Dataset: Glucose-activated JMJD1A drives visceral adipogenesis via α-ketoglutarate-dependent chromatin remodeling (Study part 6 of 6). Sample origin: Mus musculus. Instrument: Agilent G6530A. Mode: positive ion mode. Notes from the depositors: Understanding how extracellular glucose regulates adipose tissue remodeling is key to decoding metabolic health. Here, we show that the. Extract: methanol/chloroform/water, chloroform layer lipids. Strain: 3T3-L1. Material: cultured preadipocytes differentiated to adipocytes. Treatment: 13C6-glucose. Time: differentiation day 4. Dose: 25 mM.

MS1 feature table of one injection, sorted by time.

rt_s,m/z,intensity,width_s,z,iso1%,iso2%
796,604.600,3.0e2,5,-,-,-
796,605.595,2.9e2,5,-,-,-
796,645.559,1.2e3,5,1,46,-
796,569.514,1.2e3,5,1,45,19
796,774.604,9.2e2,7,1,51,-
796,666.561,8.5e2,5,1,48,32
796,647.566,7.5e2,5,-,-,-
796,649.577,6.4e2,4,-,-,-
796,628.566,6.3e2,3,-,-,-
796,284.295,6.1e2,33,-,-,-
796,652.551,6.0e2,5,-,-,-
796,155.072,4.1e2,4,-,-,-
796,127.081,3.8e2,7,-,-,-
796,572.522,3.7e2,7,1,56,-
796,435.321,3.5e2,15,-,-,-
796,742.579,3.3e2,3,-,-,-
796,604.588,3.1e2,5,-,-,-
796,632.597,2.8e2,4,-,-,-
797,593.562,1.1e3,7,-,-,-
797,850.666,1.0e3,6,1,50,-
797,592.556,8.7e2,7,-,-,-
797,665.548,8.2e2,5,-,-,-
797,597.577,6.7e2,5,-,-,-
797,686.569,5.6e2,9,1,44,-
797,599.579,4.8e2,5,-,-,-
797,269.212,4.7e2,7,-,-,-
797,320.296,4.4e2,5,-,-,-
797,448.288,4.3e2,31,-,-,-
797,741.574,4.1e2,5,-,-,-
797,404.240,2.9e2,5,-,-,-
798,595.570,1.1e3,3,1,50,-
798,322.299,3.3e2,5,-,-,-
798,611.556,4.9e2,5,-,-,-
798,538.535,3.8e2,6,-,-,-
799,806.605,9.2e2,9,-,-,-
799,393.289,8.2e2,31,-,-,-
799,744.583,5.7e2,8,-,-,-
799,280.163,5.3e2,17,-,-,-
799,733.561,4.6e2,13,-,-,-
799,168.124,3.3e2,17,-,-,-
800,312.325,8.2e2,48,-,-,-
800,155.069,8.2e2,9,-,-,-
800,419.315,4.6e2,25,1,39,-
800,147.113,2.9e2,6,-,-,-
800,557.524,7.6e2,6,-,-,-
800,558.525,7.5e2,5,-,-,-
800,261.149,7.5e2,25,-,-,-
800,339.344,7.0e2,35,-,-,-
800,560.532,6.9e2,5,1,54,-
800,579.578,6.4e2,5,-,-,-
800,562.539,5.8e2,7,-,-,-
800,591.495,3.2e2,4,-,-,-
801,281.213,1.1e3,8,-,-,-
801,366.371,1.0e3,20,1,31,-
801,150.026,7.8e2,17,-,-,-
801,100.111,6.8e2,19,-,-,-
801,598.542,5.8e2,6,-,-,-
801,559.528,5.7e2,5,-,-,-
801,509.493,5.3e2,5,-,-,-
801,185.116,5.3e2,23,-,-,-
801,599.543,4.3e2,5,-,-,-
801,101.067,3.4e2,5,-,-,-
801,202.141,3.2e2,6,-,-,-
801,712.577,3.2e2,3,-,-,-
802,342.298,1.2e3,7,-,-,-
802,620.583,1.1e3,4,-,-,-
802,625.594,4.7e2,3,-,-,-
802,537.524,4.3e2,9,-,-,-
802,506.526,4.2e2,9,1,45,-
802,768.581,2.9e2,5,-,-,-
802,199.171,4.6e2,32,-,-,-
802,444.402,4.2e2,22,-,-,-
802,248.164,4.0e2,36,-,-,-
802,282.217,3.9e2,11,-,-,-
802,892.671,3.4e2,4,-,-,-
802,770.602,3.2e2,9,1,60,-
802,493.424,3.2e2,7,-,-,-
802,731.569,2.9e2,5,-,-,-
803,519.441,1.0e3,7,-,-,-
803,776.647,9.5e2,4,1,36,26
803,142.121,8.2e2,11,-,-,-
803,341.301,6.3e2,4,-,-,-
803,111.090,5.6e2,42,-,-,-
803,682.568,4.1e2,4,-,-,-
803,282.277,3.4e2,6,-,-,-
804,868.675,9.7e2,9,1,63,-
804,668.581,8.1e2,7,-,-,-
804,684.200,7.2e2,4,1,53,42
804,105.068,4.5e2,42,-,-,-
804,730.554,4.0e2,15,-,-,-
804,144.106,3.2e2,9,-,-,-
804,174.128,9.0e2,36,-,-,-
804,311.257,6.6e2,9,-,-,-
804,538.553,5.3e2,5,-,-,-
804,472.433,3.8e2,32,-,-,-
804,365.361,3.6e2,5,-,-,-
804,107.072,3.4e2,15,-,-,-
804,539.565,3.0e2,4,-,-,-
805,584.535,5.6e2,8,1,48,-
805,583.540,4.7e2,3,-,-,-
805,752.635,4.6e2,7,-,-,-
805,924.006,4.1e2,9,-,-,-
805,824.626,4.1e2,8,-,-,-
805,857.681,3.7e2,6,-,-,-
805,644.577,3.3e2,6,-,-,-
805,399.346,3.0e2,27,-,-,-
806,732.555,8.7e2,17,1,39,-
806,570.541,7.5e2,5,-,-,-
806,676.548,4.7e2,8,-,-,-
806,127.081,4.3e2,20,-,-,-
806,114.091,3.4e2,6,-,-,-
806,974.747,3.4e2,3,-,-,-
806,820.655,3.3e2,9,-,-,-
806,297.247,3.3e2,11,-,-,-
806,856.674,3.2e2,7,-,-,-
806,401.285,2.8e2,7,-,-,-
806,798.678,1.1e3,6,1,65,-
806,535.506,8.9e2,9,1,44,-
806,780.668,7.9e2,15,1,58,-
806,155.071,7.6e2,12,-,-,-
806,700.550,4.8e2,5,-,-,-
806,139.116,3.5e2,19,-,-,-
806,825.630,3.5e2,9,-,-,-
807,850.634,1.1e3,3,1,64,-
807,669.598,5.6e2,4,1,45,-
807,830.667,5.3e2,10,1,67,-
807,710.589,4.4e2,4,1,62,-
807,690.640,3.6e2,5,-,-,-
807,147.065,3.6e2,12,-,-,-
807,672.601,3.5e2,7,-,-,-
807,684.575,3.5e2,11,-,-,-
807,685.585,3.4e2,9,-,-,-
807,673.603,2.9e2,4,-,-,-
808,694.595,1.0e3,5,1,42,17
808,428.379,1.0e3,22,1,27,-
808,600.552,7.0e2,4,1,41,-
808,381.298,5.9e2,5,-,-,-
808,683.584,5.1e2,5,-,-,-
808,709.583,2.9e2,3,-,-,-
808,183.089,4.3e2,36,-,-,-
808,101.071,4.2e2,8,-,-,-
809,604.538,6.1e2,6,-,-,-
809,102.127,5.5e2,44,-,-,-
809,533.458,3.6e2,5,-,-,-
809,203.123,3.6e2,30,-,-,-
809,437.346,2.9e2,13,-,-,-
810,841.712,9.7e2,5,1,65,-
810,637.631,7.6e2,3,-,-,-
810,606.544,5.4e2,7,1,49,-
810,188.130,4.6e2,46,-,-,-
810,444.406,4.2e2,15,-,-,-
810,255.232,3.4e2,7,-,-,-
810,565.517,1.1e3,7,-,-,-
810,726.564,1.0e3,3,1,48,-
810,596.602,8.9e2,6,-,-,-
810,365.358,4.6e2,7,-,-,-
810,241.173,3.7e2,13,-,-,-
810,608.596,3.4e2,4,-,-,-
810,796.612,3.3e2,4,-,-,-
810,130.088,3.2e2,17,-,-,-
810,561.517,2.9e2,3,-,-,-
811,127.148,6.5e2,19,-,-,-
811,688.579,4.6e2,7,-,-,-
811,590.584,4.0e2,5,-,-,-
811,282.280,3.3e2,8,-,-,-
811,315.250,3.3e2,5,-,-,-
811,1319.900,3.2e2,5,1,85,49
812,520.443,4.6e2,26,-,-,-
812,689.579,3.7e2,6,-,-,-
812,1102.131,3.3e2,3,-,-,-
813,648.584,1.1e3,4,-,-,-
813,651.585,7.3e2,5,-,-,-
813,207.161,3.4e2,9,-,-,-
814,649.581,9.9e2,5,-,-,-
814,591.546,4.3e2,7,-,-,-
814,111.117,3.4e2,22,-,-,-
814,876.679,3.3e2,5,-,-,-
814,535.473,9.2e2,19,-,-,-
814,682.593,5.1e2,5,-,-,-
814,754.648,3.8e2,22,1,51,-
814,591.533,3.4e2,6,-,-,-
814,854.692,3.3e2,7,1,65,-
814,783.683,2.9e2,3,-,-,-
815,634.610,1.2e3,4,-,-,-
815,852.681,8.2e2,5,1,46,-
815,531.476,7.8e2,4,1,46,-
815,107.050,6.0e2,3,-,-,-
815,632.630,5.8e2,4,-,-,-
815,167.070,5.4e2,5,-,-,-
815,155.072,5.3e2,7,-,-,-
815,566.579,4.8e2,7,-,-,-
815,149.062,3.9e2,5,-,-,-
815,820.703,2.8e2,5,1,78,-
816,555.531,8.7e2,7,1,46,-
816,1371.925,4.9e2,7,1,72,-
816,714.572,4.3e2,5,-,-,-
816,729.587,3.9e2,5,-,-,-
816,127.112,3.6e2,7,-,-,-
816,297.242,3.5e2,9,-,-,-
816,807.685,3.1e2,9,-,-,-
